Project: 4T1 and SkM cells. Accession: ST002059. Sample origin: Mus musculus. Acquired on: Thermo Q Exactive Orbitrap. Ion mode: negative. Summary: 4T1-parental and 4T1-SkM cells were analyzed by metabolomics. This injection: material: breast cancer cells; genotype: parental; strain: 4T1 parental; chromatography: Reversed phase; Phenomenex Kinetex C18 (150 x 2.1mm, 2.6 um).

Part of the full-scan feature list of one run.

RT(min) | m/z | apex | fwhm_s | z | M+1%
3.83 | 338.989 | 2.7e4 | 10 | - | -
3.83 | 156.004 | 2.0e4 | 22 | - | -
3.83 | 171.047 | 1.8e4 | 20 | - | -
3.83 | 280.949 | 1.7e4 | 4 | - | -
3.83 | 158.924 | 1.4e4 | 8 | - | -
3.83 | 269.212 | 1.4e4 | 6 | - | -
3.83 | 120.895 | 1.3e4 | 5 | - | -
3.84 | 158.892 | 7.9e4 | 4 | - | -
3.84 | 184.985 | 5.6e4 | 15 | - | -
3.84 | 158.081 | 3.8e4 | 25 | - | -
3.84 | 118.898 | 2.9e4 | 7 | - | -
3.84 | 240.081 | 2.1e4 | 12 | - | -
3.84 | 198.917 | 2.0e4 | 7 | - | -
3.84 | 392.825 | 1.9e4 | 6 | - | -
3.84 | 202.938 | 1.8e4 | 6 | - | -
3.84 | 314.905 | 1.7e4 | 8 | - | -
3.84 | 300.101 | 1.5e4 | 13 | - | -
3.84 | 344.922 | 1.5e4 | 5 | - | -
3.84 | 394.821 | 1.5e4 | 5 | - | -
3.84 | 292.923 | 1.0e4 | 4 | - | -
3.84 | 242.860 | 9.4e3 | 9 | - | -
3.84 | 236.861 | 7.0e3 | 5 | - | -
3.84 | 118.050 | 6.9e3 | 3 | - | -
3.85 | 98.965 | 3.3e4 | 14 | - | -
3.85 | 118.950 | 2.5e4 | 9 | - | -
3.85 | 93.000 | 2.0e4 | 15 | - | -
3.85 | 300.099 | 1.7e4 | 7 | - | -
3.85 | 200.949 | 1.4e4 | 9 | - | -
3.85 | 120.037 | 1.1e4 | 19 | - | -
3.85 | 452.836 | 9.5e3 | 10 | - | -
3.85 | 138.895 | 8.6e3 | 15 | - | -
3.85 | 234.913 | 8.5e3 | 5 | - | -
3.85 | 182.988 | 7.2e3 | 6 | - | -
3.85 | 199.170 | 6.0e4 | 4 | - | -
3.85 | 227.201 | 3.6e4 | 16 | 1 | 18
3.85 | 178.883 | 2.0e4 | 7 | - | -
3.86 | 100.984 | 8.9e4 | 10 | - | -
3.86 | 116.958 | 8.8e3 | 9 | - | -
3.86 | 256.902 | 6.1e3 | 14 | - | -
3.87 | 76.969 | 9.7e4 | 14 | - | -
